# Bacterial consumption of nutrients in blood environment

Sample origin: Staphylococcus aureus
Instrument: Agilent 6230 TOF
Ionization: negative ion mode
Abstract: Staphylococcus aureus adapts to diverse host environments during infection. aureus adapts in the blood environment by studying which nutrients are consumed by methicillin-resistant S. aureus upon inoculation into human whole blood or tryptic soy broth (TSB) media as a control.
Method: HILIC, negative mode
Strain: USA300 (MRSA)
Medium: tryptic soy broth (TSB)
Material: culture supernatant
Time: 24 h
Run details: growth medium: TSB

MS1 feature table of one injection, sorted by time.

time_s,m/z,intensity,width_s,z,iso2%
206,375.073,1.1e4,9,-,-
206,614.277,1.1e4,26,-,-
206,482.202,1.0e4,14,-,-
206,416.142,9.5e3,16,-,-
206,267.072,6.7e3,14,-,-
206,583.247,5.5e3,7,-,-
206,210.038,5.4e3,12,-,-
207,153.867,3.4e4,48,-,-
207,195.049,2.8e4,60,-,-
207,321.082,1.9e4,23,-,-
207,357.121,1.4e4,11,-,-
207,376.114,1.1e4,5,-,-
207,391.133,1.0e4,4,-,-
207,439.103,7.8e3,6,-,-
207,503.206,7.3e3,13,-,-
207,651.297,6.5e3,10,-,-
207,347.114,5.8e3,8,-,-
207,285.142,5.5e3,29,-,-
208,573.251,2.1e4,19,1,-
208,357.127,1.6e4,17,-,-
208,432.019,1.2e4,21,-,-
208,300.036,7.3e3,15,-,-
208,407.151,6.1e3,10,-,-
208,520.202,5.6e3,15,-,-
208,232.945,5.4e3,15,-,-
209,214.082,2.5e4,13,-,-
209,319.082,1.9e4,25,-,-
209,260.088,1.6e4,15,-,-
209,215.037,1.5e4,9,-,-
209,370.020,1.3e4,14,-,-
209,331.148,1.1e4,30,-,-
209,483.212,9.5e3,28,-,-
209,394.845,8.5e3,53,-,-
209,433.159,8.1e3,16,-,-
209,489.978,7.9e3,18,-,-
209,652.308,7.5e3,24,-,-
209,961.536,5.9e3,16,-,-
209,504.185,5.8e3,13,-,-
209,269.126,5.5e3,8,-,-
209,328.183,5.4e3,6,-,-
209,662.343,5.4e3,18,-,-
210,239.982,3.6e4,113,-,-
210,328.076,2.1e4,14,-,-
210,452.181,9.4e3,12,-,-
210,551.977,7.7e3,20,-,-
210,318.080,5.5e3,13,-,-
210,400.908,5.2e3,111,-,-
211,275.062,1.1e4,14,-,-
211,987.337,8.6e3,20,1,-
211,323.102,6.0e3,9,-,-
211,696.316,5.6e3,21,-,-
211,460.168,5.5e3,7,-,-
211,318.049,5.3e3,9,-,-
211,310.016,5.1e3,7,-,-
212,499.195,1.2e4,24,-,-
212,292.065,1.2e4,6,-,-
212,361.155,1.1e4,8,-,-
212,337.075,8.7e3,15,-,-
212,308.020,8.7e3,8,-,-
212,344.125,7.7e3,8,-,-
212,229.150,7.2e3,16,-,-
212,603.250,6.8e3,7,-,-
212,505.192,5.6e3,8,-,-
213,434.148,1.1e4,21,-,-
213,253.057,1.1e4,4,-,-
213,182.028,9.3e3,40,-,-
213,269.042,7.8e3,11,-,-
213,1037.993,7.1e3,48,-,-
213,474.201,6.9e3,8,-,-
213,968.010,5.3e3,47,-,-
214,329.106,1.9e4,4,-,-
214,234.031,1.8e4,45,-,-
214,519.197,1.3e4,23,-,-
214,406.190,9.6e3,5,-,-
214,418.158,7.3e3,16,-,-
214,317.032,5.8e3,13,-,-
214,271.989,5.6e3,13,-,-
214,682.307,5.1e3,24,-,-
215,369.140,3.6e4,25,-,-
215,335.077,2.2e4,36,-,-
215,395.112,2.1e4,37,-,-
215,815.339,2.0e4,26,1,25
215,329.152,2.0e4,4,-,-
215,413.165,1.3e4,26,-,-
215,375.185,9.7e3,44,-,-
215,472.172,9.5e3,33,-,-
215,430.234,7.3e3,8,-,-
215,711.260,7.1e3,15,-,-
215,299.092,7.0e3,19,-,-
215,507.243,6.8e3,9,-,-
215,443.174,6.4e3,12,-,-
215,302.070,5.5e3,8,-,-
215,557.241,5.5e3,18,-,-
216,367.089,1.5e4,29,-,-
216,328.186,1.4e4,9,-,-
216,436.138,9.0e3,14,-,-
216,521.204,8.8e3,24,-,-
216,490.251,7.4e3,7,-,-
216,156.924,7.3e3,67,-,-
217,363.113,1.1e4,6,-,-
217,315.134,9.5e3,11,-,-
217,466.163,7.2e3,25,-,-
218,290.075,4.1e4,14,-,-
218,265.054,3.8e4,13,-,-
218,179.055,3.6e4,79,-,-
218,366.166,1.7e4,9,-,-
218,537.265,1.7e4,23,-,-
218,262.059,1.5e4,28,-,-
218,339.124,1.2e4,12,-,-
218,436.132,1.0e4,33,-,-
218,327.107,9.8e3,13,-,-
218,353.122,6.6e3,9,-,-
218,474.193,6.3e3,11,-,-
218,339.194,5.4e3,23,-,-
219,343.128,3.0e4,35,-,-
219,455.245,2.1e4,18,-,-
219,394.158,1.3e4,7,-,-
219,365.195,1.0e4,15,-,-
219,487.208,8.3e3,10,-,-
219,274.886,6.8e3,69,-,-
219,536.264,6.0e3,9,-,-
220,823.553,3.4e4,16,1,16
220,226.038,2.8e4,18,-,-
220,383.142,9.0e3,27,-,-
220,245.108,9.0e3,11,-,-
220,344.127,7.9e3,5,-,-
220,330.143,6.5e3,17,-,-
220,402.217,6.2e3,28,-,-
220,373.113,6.2e3,9,-,-
220,467.199,6.1e3,13,-,-
220,230.016,5.3e3,9,-,-
220,443.245,5.2e3,17,-,-
221,406.120,2.1e4,32,-,-
221,154.927,2.0e4,73,-,-
221,382.108,1.8e4,29,-,-
221,416.217,1.1e4,17,-,-
221,312.188,9.3e3,43,-,-
221,346.100,7.6e3,26,-,-
221,389.203,6.2e3,13,-,-
221,611.235,5.2e3,24,-,-
221,107.991,5.2e3,62,-,-
222,309.089,4.3e4,14,-,-
222,336.134,1.5e4,16,-,-
222,267.119,1.3e4,12,-,-
222,482.193,1.3e4,18,-,-
222,310.089,1.0e4,12,-,-
222,331.143,9.1e3,7,-,-
222,375.104,9.0e3,29,-,-
222,138.889,7.1e3,68,-,-
222,458.182,6.6e3,14,-,-
223,342.166,4.0e4,35,-,-
223,412.166,8.2e3,9,-,-
223,648.332,5.5e3,32,-,-
223,644.277,5.4e3,6,-,-
223,703.167,5.3e3,12,-,-
224,303.149,1.2e4,11,-,-
224,473.235,9.0e3,16,-,-
224,454.180,8.8e3,17,-,-
224,387.116,7.6e3,7,-,-
224,543.241,7.3e3,15,-,-
224,299.081,6.7e3,7,-,-
224,346.108,6.7e3,8,-,-
224,138.015,5.8e3,55,-,-
224,338.125,5.2e3,11,-,-
225,621.228,4.0e4,22,1,-
225,419.137,1.8e4,44,-,-
225,451.207,1.2e4,13,-,-
225,741.187,1.1e4,23,-,-
225,271.127,9.0e3,35,-,-
225,494.170,8.5e3,17,-,-
225,821.125,7.6e3,20,-,-
225,883.129,6.5e3,14,-,-
225,599.256,6.5e3,22,-,-
225,759.126,6.5e3,19,-,-
225,630.277,6.2e3,39,-,-
225,861.144,5.9e3,15,-,-
225,598.284,5.9e3,15,-,-
225,283.075,5.4e3,14,-,-
226,581.211,3.8e4,24,-,-
226,415.217,3.7e4,24,-,-
226,533.215,2.4e4,20,-,-
226,538.346,1.5e4,9,-,-
226,470.195,1.4e4,42,-,-
226,327.111,1.2e4,45,-,-
226,763.168,1.1e4,22,-,-
226,235.045,8.9e3,11,-,-
226,337.129,8.4e3,11,-,-
226,363.119,7.8e3,12,-,-
226,315.047,7.8e3,8,-,-
226,626.274,7.3e3,19,-,-
226,330.149,7.3e3,9,-,-
226,611.241,6.8e3,20,-,-
226,401.150,6.5e3,18,-,-
226,641.167,6.3e3,16,-,-
226,608.286,6.2e3,22,-,-
226,644.284,5.7e3,13,-,-
226,417.199,5.2e3,9,-,-
227,817.445,2.8e4,16,1,21
227,643.211,2.4e4,23,1,-
227,424.183,2.4e4,34,-,-
